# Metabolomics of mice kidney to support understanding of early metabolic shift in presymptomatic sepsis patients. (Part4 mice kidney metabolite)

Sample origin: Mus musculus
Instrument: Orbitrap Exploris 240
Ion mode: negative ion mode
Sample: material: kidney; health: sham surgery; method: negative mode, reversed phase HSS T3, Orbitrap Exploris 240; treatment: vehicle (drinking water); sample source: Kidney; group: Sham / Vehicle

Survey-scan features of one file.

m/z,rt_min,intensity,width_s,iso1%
386.951,4.39,1.1e5,3,-
396.980,4.39,1.0e5,3,-
352.013,4.39,9.2e4,3,-
343.981,4.39,8.3e4,3,-
388.948,4.39,7.6e4,3,-
204.034,4.39,7.2e4,4,-
102.934,4.39,6.3e4,122,-
376.079,4.40,2.4e5,3,-
315.204,4.40,1.5e5,3,-
331.112,4.40,1.4e5,2,-
244.130,4.40,1.4e5,3,-
343.995,4.40,1.1e5,19,15
401.215,4.40,1.1e5,3,-
362.042,4.40,1.1e5,3,-
325.082,4.40,8.5e4,3,-
542.078,4.40,8.4e4,2,-
245.060,4.40,7.2e4,3,-
299.919,4.40,7.1e4,11,-
317.044,4.40,6.5e4,3,-
497.080,4.40,6.3e4,2,-
324.989,4.41,4.6e5,3,-
267.099,4.41,3.4e5,3,-
325.997,4.41,3.1e5,3,12
506.063,4.41,2.6e5,3,24
187.109,4.41,2.5e5,3,-
461.065,4.41,2.4e5,3,-
483.928,4.41,2.3e5,3,29
460.057,4.41,2.3e5,3,-
232.931,4.41,1.9e5,4,17
305.939,4.41,1.5e5,3,-
188.941,4.41,1.4e5,4,13
367.000,4.41,1.4e5,3,-
191.020,4.41,1.4e5,4,-
315.968,4.41,1.2e5,3,-
451.036,4.41,1.2e5,3,-
301.104,4.41,9.7e4,3,-
497.110,4.41,9.3e4,3,-
307.936,4.41,9.0e4,3,-
487.082,4.41,8.8e4,3,-
229.937,4.41,8.5e4,5,-
157.931,4.41,8.1e4,4,-
185.947,4.41,8.1e4,4,-
437.922,4.41,7.8e4,3,-
334.005,4.41,7.6e4,3,-
143.952,4.41,7.4e4,4,-
175.942,4.41,7.1e4,6,-
302.136,4.42,1.7e5,3,-
370.994,4.42,8.6e4,3,-
286.189,4.44,3.8e5,3,-
314.960,4.44,6.7e4,4,-
205.065,4.45,1.3e5,3,-
642.285,4.45,8.9e4,2,-
231.099,4.46,9.1e4,3,-
164.836,4.46,8.1e4,8,-
187.861,4.46,7.0e4,7,-
219.081,4.47,3.0e5,3,-
160.842,4.47,2.6e5,8,3
306.008,4.47,2.2e5,3,-
267.146,4.47,2.1e5,3,-
316.036,4.47,1.9e5,3,-
132.868,4.47,1.9e5,12,-
134.865,4.47,1.4e5,12,-
173.093,4.47,1.4e5,3,-
341.984,4.47,1.3e5,4,-
126.881,4.47,1.0e5,7,-
136.910,4.47,9.8e4,8,-
343.981,4.47,9.6e4,3,-
653.317,4.47,8.8e4,3,-
183.848,4.47,8.5e4,8,-
308.005,4.47,7.8e4,3,-
343.946,4.47,7.4e4,3,-
364.003,4.47,7.3e4,3,-
343.210,4.47,7.2e4,3,-
128.878,4.47,7.1e4,8,-
136.863,4.47,6.0e4,7,-
308.162,4.48,2.3e5,3,-
180.900,4.48,1.2e5,8,-
170.833,4.48,7.6e4,6,-
172.868,4.48,6.7e4,8,-
100.934,4.49,4.5e5,3,-
207.837,4.49,3.5e5,4,-
205.840,4.49,3.4e5,4,-
197.902,4.49,2.7e5,10,-
219.845,4.49,1.8e5,14,-
161.850,4.49,1.4e5,4,-
163.847,4.49,1.3e5,4,-
219.863,4.49,1.1e5,6,-
197.808,4.49,1.1e5,6,-
238.875,4.49,1.1e5,8,-
209.834,4.49,1.0e5,6,-
195.811,4.49,1.0e5,5,-
293.885,4.49,9.7e4,4,-
303.913,4.49,9.2e4,9,-
223.902,4.49,8.8e4,10,-
129.867,4.49,8.4e4,6,-
187.874,4.49,7.8e4,5,-
257.819,4.49,7.7e4,6,-
255.822,4.49,7.7e4,8,-
386.241,4.49,7.6e4,4,-
119.908,4.49,7.1e4,3,-
153.913,4.49,6.9e4,13,-
148.879,4.49,6.6e4,10,-
213.873,4.49,6.5e4,5,-
283.856,4.49,6.2e4,5,-
123.878,4.49,6.2e4,4,-
228.846,4.49,6.0e4,4,-
465.787,4.51,7.2e4,8,-
302.136,4.51,6.2e4,4,-
103.040,4.52,5.3e5,3,-
102.949,4.52,2.4e5,3,-
193.944,4.52,1.7e5,3,-
203.973,4.52,1.4e5,3,-
155.874,4.52,1.3e5,7,-
250.911,4.52,1.3e5,3,-
219.009,4.52,1.2e5,3,-
185.963,4.52,1.1e5,3,-
277.086,4.52,9.9e4,3,-
170.871,4.52,9.5e4,8,-
231.899,4.52,9.3e4,3,-
260.940,4.52,9.0e4,3,-
305.921,4.52,8.7e4,3,-
157.872,4.52,7.9e4,7,-
315.950,4.52,7.3e4,3,-
469.024,4.53,1.4e5,2,-
468.016,4.53,1.4e5,2,-
265.019,4.56,5.1e5,3,9
313.959,4.56,3.1e5,3,10
296.956,4.56,3.0e5,3,-
108.020,4.56,2.6e5,3,-
152.023,4.56,1.6e5,3,-
239.903,4.56,1.5e5,37,-
250.951,4.56,1.3e5,3,-
303.930,4.56,1.1e5,3,-
337.960,4.56,1.0e5,3,-
341.954,4.56,9.7e4,3,-
279.954,4.56,8.5e4,3,10
276.899,4.56,7.7e4,3,-
236.930,4.56,7.4e4,37,-
150.018,4.56,7.4e4,3,-
295.949,4.56,7.3e4,3,-
275.919,4.56,6.2e4,4,-
286.928,4.57,9.4e4,4,-
258.146,4.59,3.0e5,3,-
248.925,4.59,1.5e5,5,-
250.922,4.59,9.8e4,5,-
759.439,4.60,2.0e5,3,-
295.094,4.60,1.3e5,3,-
551.295,4.60,1.1e5,3,-
281.114,4.60,1.0e5,3,-
359.109,4.61,4.7e5,3,-
231.135,4.61,4.6e5,3,12
115.040,4.61,4.5e5,2,4
289.068,4.61,4.1e5,3,-
403.904,4.61,2.1e5,3,-
405.901,4.61,2.0e5,3,12
407.052,4.61,1.8e5,3,-
342.987,4.61,1.3e5,2,-
390.933,4.61,1.2e5,3,8
359.031,4.61,1.2e5,3,-
371.920,4.61,1.0e5,3,-
200.056,4.61,9.2e4,3,-
356.000,4.61,7.4e4,3,-
445.943,4.61,6.7e4,3,-
231.099,4.62,8.5e4,3,-
115.040,4.63,4.6e5,3,4
219.081,4.63,3.5e5,3,-
102.949,4.63,2.6e5,7,-
305.968,4.63,1.6e5,3,-
295.939,4.63,1.5e5,3,-
221.842,4.63,1.4e5,14,-
285.910,4.63,1.0e5,3,-
197.808,4.63,9.0e4,5,-
289.141,4.63,6.9e4,3,-
227.905,4.63,6.7e4,3,-
195.811,4.63,5.9e4,5,-
279.996,4.64,8.3e4,3,-
405.163,4.64,8.0e4,4,-
276.102,4.65,9.4e4,2,-
361.173,4.66,3.1e5,3,-
286.888,4.66,2.1e5,3,-
344.031,4.66,1.5e5,3,-
288.885,4.66,1.3e5,3,-
250.911,4.66,1.2e5,3,-
369.979,4.66,1.2e5,3,-
345.039,4.66,1.0e5,3,-
319.108,4.66,1.0e5,3,-
296.917,4.66,9.0e4,3,-
371.082,4.66,9.0e4,3,-
319.067,4.66,9.0e4,3,-
259.093,4.66,8.8e4,3,-
334.003,4.66,8.7e4,3,-
436.093,4.66,7.3e4,3,24
339.838,4.66,5.9e4,56,-
260.940,4.68,9.8e4,3,-
403.099,4.68,7.5e4,7,22
302.136,4.68,6.9e4,3,-
162.023,4.68,6.8e4,3,-
339.929,4.68,6.1e4,7,-
159.030,4.69,4.7e5,4,7
102.949,4.69,3.0e5,5,-
83.014,4.69,1.3e5,4,-
349.958,4.69,1.1e5,5,-
127.004,4.69,9.6e4,4,-
284.903,4.69,9.0e4,5,-
294.931,4.69,7.3e4,4,-
188.002,4.70,4.6e5,3,-
752.267,4.70,1.7e5,3,39
316.115,4.70,1.1e5,3,-
720.330,4.70,7.0e4,3,-
688.320,4.70,6.8e4,3,-
751.260,4.70,6.1e4,3,-
227.905,4.72,2.0e5,3,-
237.934,4.72,1.7e5,3,-
247.963,4.72,1.4e5,3,-
229.902,4.72,1.4e5,3,-
223.902,4.72,1.1e5,19,-
134.988,4.72,9.1e4,36,-
239.931,4.72,6.6e4,3,-
180.973,4.73,1.4e5,32,-
157.872,4.73,1.4e5,23,-
161.046,4.73,1.2e5,4,-
256.955,4.73,1.1e5,31,-
201.088,4.73,7.2e4,3,-
155.874,4.74,2.1e5,27,-
126.881,4.74,1.7e5,24,-
170.871,4.74,1.4e5,26,-
187.861,4.74,1.2e5,15,-
172.868,4.74,1.1e5,26,-
359.157,4.74,9.6e4,3,-
249.091,4.74,9.3e4,3,-
189.858,4.74,7.5e4,15,-
418.231,4.74,7.0e4,3,-
356.000,4.75,4.1e5,3,-
366.029,4.75,2.6e5,3,-
357.997,4.75,2.6e5,3,-
376.057,4.75,2.0e5,3,15
187.109,4.75,1.5e5,3,-
372.225,4.75,9.6e4,3,-
368.026,4.75,8.5e4,3,-
331.060,4.75,7.4e4,3,-
486.268,4.77,2.2e5,3,-
383.118,4.77,1.1e5,3,-
373.173,4.77,8.0e4,4,-
229.874,4.78,2.3e5,19,-
265.119,4.78,1.3e5,3,-
128.878,4.78,1.1e5,21,-
238.858,4.78,1.1e5,15,-
185.845,4.78,9.0e4,17,-
257.914,4.78,7.6e4,37,-
248.887,4.78,7.1e4,19,-
219.845,4.79,2.5e5,18,-
168.836,4.79,6.7e4,19,-
231.099,4.80,1.1e5,3,10
274.141,4.80,8.4e4,4,-
248.904,4.80,7.8e4,19,-
461.909,4.80,6.1e4,3,-
337.044,4.81,4.0e5,3,10
102.949,4.81,2.5e5,5,-
673.317,4.81,9.6e4,3,-
286.189,4.82,1.5e5,3,-
197.902,4.84,2.9e5,18,-
133.907,4.84,8.7e4,19,-
402.236,4.85,1.1e5,3,-
382.173,4.85,9.1e4,3,-
265.851,4.85,6.0e4,17,-
309.109,4.86,1.8e5,2,-
415.231,4.86,1.7e5,3,-
180.900,4.86,1.7e5,26,-
307.856,4.86,1.2e5,37,-
277.086,4.86,6.4e4,5,-
461.227,4.87,1.2e5,2,-
385.075,4.87,6.8e4,3,-
357.251,4.87,6.4e4,3,-
429.016,4.88,1.6e5,3,-
255.822,4.88,1.1e5,17,-
393.040,4.88,1.1e5,2,-
431.013,4.88,8.9e4,3,-
258.146,4.88,6.8e4,4,-
279.944,4.89,1.0e5,4,-
269.915,4.89,9.4e4,4,-
145.051,4.89,8.7e4,4,-
376.067,4.89,7.8e4,2,-
289.973,4.89,7.1e4,4,-
315.168,4.91,5.9e4,3,-
102.949,4.92,2.6e5,7,-
162.042,4.92,1.0e5,3,-
487.107,4.92,8.3e4,3,-
374.157,4.92,6.0e4,2,-
486.099,4.92,5.9e4,3,-
341.060,4.93,2.1e5,3,-
371.990,4.93,1.2e5,3,-
119.036,4.93,9.3e4,2,-
136.863,4.93,9.2e4,23,-
227.067,4.93,8.6e4,2,-
361.961,4.94,1.5e5,3,-
351.932,4.94,1.2e5,3,-
353.929,4.94,8.4e4,3,-
231.871,4.94,8.4e4,19,-
326.830,4.94,7.2e4,20,-
251.104,4.95,1.6e5,3,-
302.136,4.95,6.5e4,5,-
207.837,4.96,4.1e5,5,-
205.840,4.96,4.1e5,17,-
163.847,4.96,1.8e5,5,-
161.850,4.96,1.7e5,4,-
197.808,4.96,1.5e5,17,-
195.811,4.96,1.3e5,17,-
219.863,4.96,1.3e5,18,-
209.834,4.96,1.3e5,5,-
123.902,4.96,1.3e5,18,-
238.875,4.96,1.2e5,5,-
257.819,4.96,1.1e5,17,-
187.873,4.96,1.0e5,5,-
148.879,4.96,9.4e4,5,-
293.885,4.96,9.0e4,15,-
387.188,4.96,9.0e4,2,-
228.846,4.96,8.6e4,4,-
199.805,4.96,7.5e4,17,-
123.878,4.96,7.3e4,17,-
283.856,4.96,7.0e4,5,-
189.870,4.96,6.2e4,5,-
165.844,4.96,5.9e4,5,-
100.934,4.98,5.4e5,3,-
137.899,4.98,3.9e5,19,-
211.918,4.98,1.8e5,18,-
221.842,4.98,1.8e5,18,-
144.923,4.98,1.4e5,4,-
173.926,4.98,1.4e5,4,-
177.957,4.98,1.3e5,21,-
119.908,4.98,1.0e5,3,-
199.899,4.98,9.8e4,19,-
85.947,4.98,9.5e4,4,-
167.928,4.98,9.4e4,18,-
303.913,4.98,9.1e4,15,-
511.793,4.98,8.5e4,19,-
153.913,4.98,8.1e4,19,-
201.889,4.98,7.9e4,4,-
213.873,4.98,7.3e4,18,-
252.916,4.98,6.6e4,6,25
91.912,4.98,6.3e4,18,-
850.947,4.99,5.9e4,2,-
327.986,5.00,3.8e5,3,-
383.114,5.00,2.5e5,3,15
382.010,5.00,1.1e5,3,-
361.953,5.00,9.1e4,3,-
502.173,5.01,2.8e5,3,-
300.041,5.01,2.1e5,3,-
336.859,5.01,1.6e5,27,-
290.013,5.01,1.4e5,3,-
301.050,5.01,1.4e5,3,-
326.997,5.01,1.2e5,3,-
344.051,5.01,9.0e4,3,-
328.994,5.01,7.2e4,3,-
391.183,5.01,7.0e4,3,-
414.035,5.01,7.0e4,3,-
317.093,5.01,6.9e4,3,-
138.907,5.01,6.4e4,14,-
102.949,5.02,3.0e5,11,-
386.113,5.02,1.9e5,3,-
136.910,5.02,1.8e5,25,-
573.384,5.02,1.7e5,3,-
354.176,5.02,1.1e5,3,-
340.104,5.02,9.6e4,3,-
596.166,5.02,8.4e4,3,-
385.105,5.02,7.2e4,3,-
430.194,5.03,2.3e5,3,-
474.184,5.03,1.9e5,3,-
245.097,5.03,1.5e5,3,-
358.047,5.03,1.1e5,3,-
218.997,5.03,6.8e4,4,-
404.170,5.04,1.3e5,3,-
348.018,5.04,8.9e4,3,-
202.079,5.05,4.7e5,5,20
411.996,5.05,3.6e5,4,-
320.173,5.05,3.5e5,3,14
413.004,5.05,3.4e5,3,14
571.131,5.05,2.6e5,2,-
162.982,5.05,2.6e5,6,-
431.063,5.05,2.3e5,3,16
589.073,5.05,2.2e5,2,-
135.032,5.05,1.7e5,3,-
335.061,5.05,1.7e5,3,-
588.066,5.05,1.4e5,3,-
205.035,5.05,1.2e5,4,-
326.057,5.05,1.2e5,3,-
383.043,5.05,8.5e4,3,-
368.194,5.05,7.4e4,3,-
130.944,5.05,6.4e4,5,-
143.952,5.05,6.2e4,7,-
427.915,5.05,6.1e4,5,-
896.233,5.07,3.0e5,3,-
145.051,5.07,1.8e5,3,-
366.998,5.07,1.0e5,3,-
229.937,5.07,8.9e4,6,-
408.001,5.07,8.7e4,3,-
500.999,5.07,7.7e4,2,-
157.931,5.07,7.1e4,5,-
391.938,5.08,3.2e5,5,16
459.996,5.08,2.4e5,3,-
484.936,5.08,2.2e5,3,51
